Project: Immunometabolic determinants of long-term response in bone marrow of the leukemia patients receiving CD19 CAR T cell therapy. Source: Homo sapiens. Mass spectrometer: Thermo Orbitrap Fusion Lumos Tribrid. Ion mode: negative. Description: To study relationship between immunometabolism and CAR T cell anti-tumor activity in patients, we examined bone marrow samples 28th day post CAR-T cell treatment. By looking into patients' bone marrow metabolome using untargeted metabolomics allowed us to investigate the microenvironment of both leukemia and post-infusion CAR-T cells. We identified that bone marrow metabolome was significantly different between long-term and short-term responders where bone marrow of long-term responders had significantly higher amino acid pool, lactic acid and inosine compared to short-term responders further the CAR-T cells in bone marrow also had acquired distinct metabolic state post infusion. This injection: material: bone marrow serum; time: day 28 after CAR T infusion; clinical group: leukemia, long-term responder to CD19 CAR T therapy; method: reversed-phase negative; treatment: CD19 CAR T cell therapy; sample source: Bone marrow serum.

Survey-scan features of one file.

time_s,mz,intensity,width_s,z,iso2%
655,159.007,3.9e5,15,-,-
655,639.029,3.4e5,5,-,-
655,427.040,3.3e5,3,-,-
655,537.038,2.9e5,5,-,-
655,451.164,7.0e5,2,-,-
655,571.022,3.6e5,11,-,-
656,188.998,4.4e5,33,-,-
656,364.986,4.3e5,15,-,-
656,246.981,4.2e5,34,-,-
656,236.996,3.6e5,28,-,-
656,375.026,3.5e5,22,-,-
656,277.010,3.4e5,28,-,-
656,294.982,3.2e5,32,-,-
656,204.989,3.1e5,5,-,-
656,559.003,3.0e5,4,-,-
657,545.043,4.8e5,19,-,-
657,591.028,4.5e5,8,-,-
657,526.996,4.3e5,12,-,-
657,173.003,4.1e5,30,-,-
657,605.026,3.8e5,3,-,-
657,192.989,3.6e5,64,-,-
657,191.013,3.6e5,9,-,-
657,433.333,4.0e5,3,-,-
657,342.983,4.0e5,37,-,-
658,256.985,4.5e5,64,-,-
658,164.997,4.1e5,5,-,-
658,449.043,3.8e5,34,-,-
658,750.545,3.6e5,10,-,-
658,693.037,3.6e5,6,-,-
658,388.986,3.5e5,4,-,-
658,547.002,3.5e5,16,-,-
658,437.328,4.9e5,6,-,-
658,609.018,3.9e5,6,-,-
658,270.981,3.8e5,29,-,-
658,212.998,3.7e5,34,-,-
658,592.467,3.6e5,2,-,-
659,344.979,3.3e5,6,-,-
660,851.564,1.3e6,56,-,-
660,118.927,8.6e5,4,-,-
660,441.037,4.8e5,29,-,-
660,427.040,4.4e5,4,-,-
660,575.035,4.2e5,9,-,-
660,531.047,3.4e5,9,-,-
661,510.253,1.1e6,30,-,-
661,493.050,5.4e5,55,-,-
661,573.038,5.0e5,16,-,-
661,627.029,4.9e5,13,-,-
661,591.028,4.6e5,8,-,-
661,525.056,4.4e5,18,-,-
661,617.026,4.1e5,11,-,-
661,593.025,3.5e5,6,-,-
661,419.317,1.0e6,14,-,-
661,427.216,8.6e5,11,-,-
661,399.327,6.8e5,2,-,-
661,259.082,6.2e5,13,-,-
661,136.892,5.7e5,5,-,-
661,625.050,5.1e5,3,-,-
661,231.932,5.1e5,146,-,-
661,512.404,5.0e5,3,-,-
661,537.038,4.9e5,6,-,-
661,577.484,4.6e5,11,-,-
661,502.996,4.5e5,35,-,-
661,395.033,4.4e5,18,-,-
661,407.317,4.2e5,2,-,-
661,533.385,4.2e5,33,-,-
661,553.032,4.2e5,30,-,-
661,433.030,4.0e5,33,-,-
661,369.193,3.8e5,17,-,-
662,395.317,7.1e5,4,-,-
662,231.087,6.8e5,12,-,-
662,273.098,6.3e5,17,-,-
662,427.164,6.2e5,3,-,-
662,639.029,5.8e5,6,-,-
662,609.039,5.8e5,10,-,-
662,587.036,5.6e5,8,-,-
662,329.161,5.3e5,8,-,-
662,189.040,5.1e5,4,-,-
662,553.411,5.0e5,2,-,-
662,401.201,4.8e5,13,-,-
662,539.430,4.3e5,9,-,-
662,571.003,4.3e5,6,-,-
662,615.009,4.2e5,15,-,-
662,541.051,4.0e5,11,-,-
662,455.034,3.7e5,12,-,-
662,503.035,3.7e5,10,-,-
662,453.359,8.9e5,6,-,-
662,543.047,7.4e5,61,-,-
662,287.114,6.7e5,9,-,-
662,520.409,5.5e5,5,-,-
662,516.993,4.3e5,9,-,-
662,521.044,4.3e5,34,-,-
663,134.865,4.9e5,24,-,-
663,422.990,3.8e5,25,-,-
663,525.037,3.6e5,7,-,-
664,497.385,7.7e5,2,-,-
664,559.473,6.5e5,15,-,-
664,651.027,4.1e5,27,-,-
664,215.092,1.1e6,9,-,-
664,132.868,7.7e5,38,-,-
664,473.282,4.4e5,8,-,-
664,271.119,4.4e5,7,-,-
664,301.129,4.4e5,5,-,-
664,201.077,4.1e5,5,-,-
664,259.119,4.1e5,7,-,-
664,409.333,3.9e5,3,-,-
664,129.056,3.9e5,12,-,-
665,459.349,9.2e5,4,-,-
665,157.051,8.6e5,5,-,-
665,257.103,6.6e5,12,-,-
665,273.134,6.4e5,10,-,-
665,243.087,5.4e5,7,-,-
665,187.061,5.2e5,7,-,-
665,229.108,5.0e5,8,-,-
665,257.139,4.5e5,5,-,-
665,159.066,4.2e5,22,-,-
665,468.378,4.1e5,5,-,-
666,518.393,6.9e5,17,-,-
667,471.348,5.6e5,11,-,-
667,533.384,4.8e5,5,-,-
667,518.990,3.0e5,7,-,-
668,467.315,1.2e6,5,-,-
668,290.988,5.9e5,141,-,-
668,292.985,5.7e5,134,-,-
668,191.014,5.1e5,78,-,-
668,263.012,4.9e5,14,-,-
668,516.993,4.1e5,7,-,-
668,414.984,3.6e5,5,-,-
668,328.985,3.3e5,3,-,-
668,675.047,3.3e5,4,-,-
669,563.034,5.3e5,83,-,-
669,236.996,4.3e5,19,-,-
669,551.016,4.2e5,4,-,-
669,528.993,3.8e5,7,-,-
669,421.030,3.6e5,4,-,-
670,409.030,5.3e5,58,-,-
670,427.040,3.5e5,7,-,-
670,433.333,9.9e5,4,-,-
670,605.027,5.9e5,14,-,-
670,381.337,5.6e5,2,-,-
670,397.333,4.1e5,2,-,-
670,541.051,4.0e5,4,-,-
671,134.895,1.3e6,8,-,-
671,589.448,6.3e5,18,-,-
671,520.409,3.9e5,3,-,-
671,537.038,3.6e5,7,-,-
671,136.892,3.5e5,3,-,-
673,579.009,4.1e5,8,-,-
673,647.016,3.4e5,4,-,-
673,470.990,3.4e5,6,-,-
673,205.009,5.6e5,20,-,-
673,173.003,4.8e5,13,-,-
673,200.998,3.9e5,10,-,-
673,591.028,3.8e5,5,-,-
674,197.003,6.1e5,54,-,-
674,229.009,5.3e5,60,-,-
674,581.006,5.3e5,7,-,-
674,366.983,4.4e5,22,-,-
674,402.984,4.3e5,13,-,-
674,599.015,4.3e5,5,-,-
674,221.004,4.1e5,11,-,-
674,525.056,4.0e5,7,-,-
674,581.045,3.5e5,12,-,-
674,407.033,3.4e5,8,-,-
674,852.569,3.4e5,4,-,-
674,298.994,7.9e5,138,-,-
674,303.007,7.8e5,52,-,-
674,204.989,5.0e5,20,-,-
674,531.047,3.7e5,7,-,-
674,449.043,3.7e5,12,-,-
675,489.357,1.4e6,7,-,-
675,387.007,8.9e5,53,-,-
675,561.414,8.7e5,2,-,-
675,202.994,6.9e5,111,-,-
675,378.983,4.4e5,5,-,-
676,186.999,5.4e5,131,-,-
676,330.982,3.5e5,8,-,-
676,306.983,3.1e5,6,-,-
677,355.000,1.1e6,111,-,-
677,223.000,8.8e5,32,-,-
677,354.983,7.3e5,141,-,-
677,258.981,4.5e5,48,-,-
677,441.037,4.3e5,21,-,-
677,336.992,9.7e5,111,-,-
677,344.998,8.2e5,137,-,-
677,467.034,7.5e5,123,-,-
677,252.991,7.1e5,32,-,-
677,254.987,6.7e5,124,-,-
677,159.007,5.5e5,23,-,-
677,435.348,5.2e5,4,-,-
677,307.019,4.5e5,12,-,-
677,495.046,4.5e5,12,-,-
677,142.993,3.9e5,2,-,-
677,277.010,3.9e5,8,-,-
678,371.014,1.2e6,73,-,-
678,322.994,1.2e6,132,-,-
678,403.021,1.1e6,76,-,-
678,334.995,1.0e6,140,-,-
678,324.992,1.0e6,132,-,-
678,397.011,1.0e6,111,-,-
678,337.010,9.9e5,32,-,-
